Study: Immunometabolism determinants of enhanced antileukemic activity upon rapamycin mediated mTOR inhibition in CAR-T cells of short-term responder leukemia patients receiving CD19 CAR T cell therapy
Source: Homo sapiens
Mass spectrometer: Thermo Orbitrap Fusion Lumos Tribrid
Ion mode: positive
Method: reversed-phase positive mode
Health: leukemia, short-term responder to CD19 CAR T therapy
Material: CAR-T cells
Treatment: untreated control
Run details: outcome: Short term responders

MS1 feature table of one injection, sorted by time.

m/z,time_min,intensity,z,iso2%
274.2014,12.66,3.8e5,-,-
290.1965,12.66,3.6e5,-,-
533.2567,12.67,5.5e5,-,-
313.1808,12.67,4.7e5,-,-
259.2089,12.68,3.0e5,-,-
393.2264,12.68,2.9e5,-,-
192.1383,12.70,4.5e5,-,-
500.3795,12.71,1.5e6,1,-
291.1958,12.71,8.2e5,-,-
302.2329,12.71,7.6e5,-,-
239.2007,12.71,5.3e5,-,-
344.2431,12.72,7.9e5,1,-
320.2949,12.72,3.3e5,-,-
362.1811,12.72,3.2e5,-,-
483.3530,12.72,3.0e5,-,-
349.1988,12.73,1.2e6,1,-
407.2046,12.73,3.3e5,-,-
451.2307,12.75,6.8e5,-,-
332.1703,12.75,2.9e5,-,-
429.2479,12.76,5.3e5,-,-
227.1644,12.76,3.2e5,-,-
211.1693,12.77,1.1e6,-,-
175.1482,12.77,7.1e5,-,-
327.2165,12.77,5.8e5,-,-
558.3844,12.77,4.9e5,-,-
229.1800,12.77,4.8e5,-,-
411.2369,12.77,4.5e5,-,-
315.1798,12.77,3.0e5,-,-
301.0755,12.78,1.5e6,1,-
193.1587,12.78,9.5e5,-,-
191.1431,12.78,4.4e5,-,-
557.1792,12.78,4.2e5,-,-
203.1430,12.78,3.0e5,-,-
446.2749,12.78,2.9e5,-,-
293.1093,12.79,6.2e5,-,-
251.2006,12.81,1.5e6,1,-
257.1746,12.81,9.8e5,-,-
575.3035,12.81,5.2e5,-,-
497.2359,12.81,4.2e5,-,-
348.3260,12.81,3.1e5,-,-
585.2879,12.81,3.0e5,-,-
291.1584,12.81,3.0e5,-,-
302.3055,12.83,1.1e6,-,-
169.1223,12.83,4.3e5,-,-
591.2985,12.83,3.9e5,-,-
543.3143,12.83,2.9e5,-,-
343.1879,12.84,9.7e5,-,-
426.3063,12.84,3.3e5,-,-
498.3634,12.85,5.1e5,-,-
313.2010,12.85,3.1e5,-,-
316.1755,12.86,3.3e5,-,-
258.2790,12.86,3.3e5,-,-
484.2592,12.86,2.9e5,-,-
335.1836,12.87,4.5e5,-,-
305.1736,12.87,4.1e5,-,-
262.1778,12.88,1.3e6,-,-
223.1694,12.88,1.0e6,-,-
300.2172,12.88,3.6e5,-,-
633.3452,12.88,3.0e5,-,-
525.2670,12.89,3.1e5,-,-
256.1807,12.90,1.2e6,-,-
224.0634,12.90,8.4e5,-,-
225.0607,12.90,6.0e5,-,-
272.1856,12.90,5.9e5,-,-
248.0590,12.90,5.1e5,-,-
241.1799,12.90,4.5e5,-,-
225.1962,12.90,3.7e5,-,-
225.0430,12.90,3.6e5,-,-
360.2380,12.91,5.3e5,-,-
297.2062,12.91,4.8e5,-,-
273.1879,12.92,9.4e5,-,-
225.1486,12.92,7.8e5,-,-
207.1379,12.92,5.0e5,-,-
343.2956,12.93,6.1e5,-,-
272.2221,12.93,5.6e5,-,-
346.3103,12.94,6.6e5,-,-
348.3259,12.94,3.3e5,-,-
357.1672,12.94,3.3e5,-,-
254.2115,12.95,6.3e5,-,-
559.3086,12.95,6.1e5,1,-
221.1536,12.95,5.6e5,-,-
379.1728,12.96,3.9e5,-,-
414.3003,12.96,3.3e5,-,-
233.1538,12.96,3.3e5,-,-
338.2609,12.97,4.6e5,-,-
429.1904,12.98,3.2e5,-,-
279.2318,12.99,1.3e6,1,-
355.2456,12.99,1.1e6,-,-
297.2427,12.99,1.0e6,-,-
333.2635,12.99,9.3e5,-,-
413.2533,12.99,9.1e5,-,-
435.2361,13.00,4.5e5,-,-
395.2421,13.00,4.4e5,-,-
430.2800,13.00,2.9e5,-,-
509.2727,13.01,2.9e5,-,-
423.1993,13.02,4.6e5,-,-
409.1621,13.03,1.6e6,1,-
558.4207,13.03,1.3e6,1,-
249.1850,13.03,5.7e5,-,-
437.2147,13.03,5.2e5,-,-
